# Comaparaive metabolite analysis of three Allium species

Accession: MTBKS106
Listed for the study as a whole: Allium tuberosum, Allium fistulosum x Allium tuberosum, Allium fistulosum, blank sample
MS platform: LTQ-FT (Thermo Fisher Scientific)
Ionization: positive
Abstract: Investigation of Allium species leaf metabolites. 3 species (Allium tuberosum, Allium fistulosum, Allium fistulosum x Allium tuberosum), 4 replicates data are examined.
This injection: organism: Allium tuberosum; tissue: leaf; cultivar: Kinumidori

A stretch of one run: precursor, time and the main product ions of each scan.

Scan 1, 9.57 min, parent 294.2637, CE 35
mz,intensity
249.0644,100

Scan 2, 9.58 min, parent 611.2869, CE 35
mz,intensity
195.1197,14
366.2843,12
397.2633,41
398.2469,99
399.2173,16
436.3598,11
448.1919,40
449.1985,100
450.2160,21
578.3333,30

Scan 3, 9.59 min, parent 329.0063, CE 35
mz,intensity
174.9241,22
187.2285,22
251.0497,56
252.9810,100
268.9489,33
283.0957,39
285.0296,34
286.1388,19
287.9867,96
311.0966,35

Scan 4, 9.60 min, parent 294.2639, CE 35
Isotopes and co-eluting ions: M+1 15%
mz,intensity
249.1335,100

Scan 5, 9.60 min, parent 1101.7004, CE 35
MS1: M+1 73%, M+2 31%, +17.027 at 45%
mz,intensity
339.3877,14
485.2442,12
486.3007,17
647.3336,21
648.3895,29
665.2518,91
666.3793,100
971.4965,12
1044.5708,30
1084.7455,53

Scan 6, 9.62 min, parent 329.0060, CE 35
mz,intensity
175.0572,26
250.9933,62
252.9822,95
268.9103,51
283.0637,60
284.9284,40
287.9713,100
301.0039,20
306.0256,15
310.9105,28

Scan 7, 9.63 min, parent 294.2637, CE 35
mz,intensity
249.0720,100

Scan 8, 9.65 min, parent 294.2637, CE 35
mz,intensity
249.0622,100

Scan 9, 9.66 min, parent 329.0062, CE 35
mz,intensity
175.1155,14
187.2154,25
251.0914,50
253.0209,100
269.0022,36
283.1707,42
285.0889,29
286.1132,24
287.9722,86
311.0312,28

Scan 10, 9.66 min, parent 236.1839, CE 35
mz,intensity
151.0196,6
166.0969,100
180.1535,6
190.0720,6
217.9919,7

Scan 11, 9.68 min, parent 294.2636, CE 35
mz,intensity
249.0350,100

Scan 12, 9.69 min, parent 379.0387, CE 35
mz,intensity
310.0515,44
310.9550,100

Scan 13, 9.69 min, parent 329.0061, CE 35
mz,intensity
174.8866,17
251.0428,42
252.8611,100
268.9703,37
283.1442,32
285.0496,23
286.1454,14
287.2796,12
288.0852,45
311.1575,21

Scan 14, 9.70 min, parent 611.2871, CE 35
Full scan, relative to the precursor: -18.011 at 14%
mz,intensity
195.0625,14
366.2541,12
397.2352,48
398.2377,100
399.3612,16
437.2314,12
448.2604,46
449.2718,100
450.3440,19
578.2720,33

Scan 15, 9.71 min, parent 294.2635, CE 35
mz,intensity
249.1969,100

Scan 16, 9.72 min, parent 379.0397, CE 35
mz,intensity
309.9577,35
310.9977,100

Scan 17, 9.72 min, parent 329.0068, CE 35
mz,intensity
174.9757,20
250.9149,45
252.9953,100
268.8307,37
283.1143,36
285.1259,23
286.1458,13
287.3103,18
287.9411,62
311.2477,21

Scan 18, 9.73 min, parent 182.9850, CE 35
mz,intensity
141.9653,100

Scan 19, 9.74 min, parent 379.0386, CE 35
mz,intensity
309.9933,31
311.0084,100

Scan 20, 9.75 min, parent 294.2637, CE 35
mz,intensity
249.0377,100

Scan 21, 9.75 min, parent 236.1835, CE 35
mz,intensity
151.1268,9
166.1272,100
180.1565,8
190.1811,6
218.0919,7
221.0937,5

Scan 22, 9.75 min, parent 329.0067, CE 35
mz,intensity
176.9697,12
250.9683,40
252.9251,100
268.9764,26
283.0323,42
285.0632,24
286.0706,23
287.9904,39
301.0090,16
311.0095,36

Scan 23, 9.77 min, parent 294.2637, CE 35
mz,intensity
249.0523,100

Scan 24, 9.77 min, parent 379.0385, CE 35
mz,intensity
310.0125,33
311.0084,100

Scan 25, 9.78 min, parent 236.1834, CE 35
mz,intensity
166.1645,100
180.1634,7
189.9887,10
195.0808,4
208.1279,5
217.9594,14

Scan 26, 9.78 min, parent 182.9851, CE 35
mz,intensity
141.9167,100

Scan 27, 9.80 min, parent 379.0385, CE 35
mz,intensity
309.9687,32
311.0596,100

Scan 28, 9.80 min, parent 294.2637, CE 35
mz,intensity
249.0165,100

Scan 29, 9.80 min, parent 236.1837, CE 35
mz,intensity
86.1186,100
166.1008,30

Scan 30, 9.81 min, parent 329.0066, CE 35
mz,intensity
175.0537,16
250.9008,49
252.9334,100
268.9117,34
283.0315,45
284.9843,31
286.2213,20
287.9738,55
300.9760,17
311.0495,36
